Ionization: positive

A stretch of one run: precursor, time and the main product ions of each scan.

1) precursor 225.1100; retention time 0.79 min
(70.065;11)|(81.034;5)|(82.065;5)|(83.049;5)|(84.044;6)|(84.081;5)|(90.977;7)|(93.070;4)|(109.065;5)|(113.964;5)|(116.071;6)|(121.065;5)|(127.075;5)|(130.979;4)|(133.065;5)|(152.071;8)|(161.060;8)|(163.123;5)|(165.055;8)|(178.123;5)|(179.070;7)|(181.097;5)|(189.054;4)|(207.065;8)|(208.097;5)|(209.092;6)|(209.129;8)|(225.110;100)

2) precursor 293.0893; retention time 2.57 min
(79.054;14)|(81.070;6)|(83.049;8)|(84.081;9)|(86.097;9)|(97.065;17)|(99.044;9)|(99.080;6)|(105.070;9)|(107.086;7)|(109.065;11)|(113.060;7)|(116.071;7)|(120.081;6)|(121.101;7)|(123.081;7)|(125.096;7)|(133.102;6)|(137.096;6)|(151.075;6)|(157.086;8)|(167.107;6)|(192.102;6)|(217.081;8)|(223.134;6)|(250.144;7)|(276.160;9)|(293.088;100)

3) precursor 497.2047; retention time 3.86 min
(259.084;10)|(261.110;100)|(262.113;14)

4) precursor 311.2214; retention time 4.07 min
(55.055;37)|(67.055;55)|(69.070;38)|(71.086;45)|(81.070;100)|(83.086;65)|(93.070;78)|(95.049;52)|(95.085;89)|(97.101;46)|(99.080;45)|(105.070;45)|(107.086;76)|(109.101;66)|(119.086;46)|(121.101;52)|(123.081;53)|(125.096;80)|(139.112;45)|(147.117;43)|(149.096;43)|(155.107;38)|(163.112;49)|(165.128;47)|(275.201;42)|(277.217;44)|(293.211;89)|(311.220;66)

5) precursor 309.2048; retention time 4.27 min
(67.055;27)|(71.086;24)|(79.054;23)|(81.070;30)|(83.086;22)|(93.070;36)|(95.085;38)|(99.044;37)|(99.080;29)|(107.086;42)|(109.101;30)|(111.081;23)|(119.086;23)|(123.081;43)|(125.096;41)|(133.101;28)|(149.096;25)|(179.107;21)|(188.144;23)|(193.123;28)|(273.185;21)|(274.216;20)|(275.201;48)|(290.211;22)|(291.195;43)|(292.227;22)|(293.211;25)|(309.204;100)

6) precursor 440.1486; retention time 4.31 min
(153.070;7)|(178.078;5)|(180.081;30)|(181.084;8)|(190.065;33)|(191.068;9)|(192.068;6)|(205.056;12)|(206.084;13)|(207.092;100)|(208.096;40)|(209.099;5)|(235.098;70)|(236.102;28)

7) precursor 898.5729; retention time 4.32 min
(80.948;12)|(82.945;7)|(195.139;4)|(213.164;4)|(245.154;5)|(337.252;7)|(339.268;7)|(355.263;100)|(356.267;26)|(357.279;54)|(358.283;11)|(373.274;66)|(374.277;17)|(392.316;5)|(426.321;12)

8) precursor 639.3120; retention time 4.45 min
(91.889;5)|(211.058;6)|(212.066;26)|(224.066;100)|(225.070;14)|(313.152;13)|(315.168;6)|(335.134;60)|(336.137;10)|(337.150;25)|(347.134;15)

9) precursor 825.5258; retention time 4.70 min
(413.266;12)|(435.248;100)|(436.252;29)|(436.343;10)

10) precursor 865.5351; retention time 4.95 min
(80.948;100)|(82.945;13)|(437.264;11)|(473.241;16)|(474.245;5)

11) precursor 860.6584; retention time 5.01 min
(80.948;10)|(81.903;4)|(107.086;7)|(107.862;5)|(107.866;5)|(118.934;4)|(145.101;5)|(191.039;5)|(213.164;6)|(215.179;6)|(226.170;5)|(255.208;5)|(289.215;8)|(303.265;7)|(355.174;5)|(381.956;6)|(397.310;100)|(398.315;35)|(415.321;70)|(416.324;17)|(420.035;6)|(468.369;11)|(469.372;9)

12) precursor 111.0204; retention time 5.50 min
(72.937;4)|(77.999;13)|(87.004;100)|(88.004;46)|(89.002;21)|(96.009;7)|(97.010;16)|(98.007;9)

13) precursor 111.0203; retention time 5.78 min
(72.937;4)|(77.999;14)|(87.004;100)|(88.004;63)|(89.002;26)|(96.009;9)|(97.010;28)|(98.007;11)

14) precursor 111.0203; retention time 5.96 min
(72.937;5)|(77.999;16)|(87.004;100)|(88.004;87)|(89.002;41)|(96.009;11)|(97.010;35)|(98.007;16)

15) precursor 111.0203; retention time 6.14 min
(72.937;4)|(77.999;11)|(87.004;93)|(88.004;100)|(89.002;47)|(96.009;7)|(97.010;41)|(98.007;16)

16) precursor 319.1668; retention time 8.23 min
(90.977;1)|(182.895;1)|(184.889;22)|(213.114;1)|(219.139;1)|(252.876;3)|(278.140;1)|(280.986;1)|(319.167;100)

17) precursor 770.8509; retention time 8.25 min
(90.977;52)|(158.964;64)|(226.952;100)|(362.926;11)

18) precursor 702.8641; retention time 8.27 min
(90.977;53)|(158.964;62)|(226.952;100)|(362.927;11)
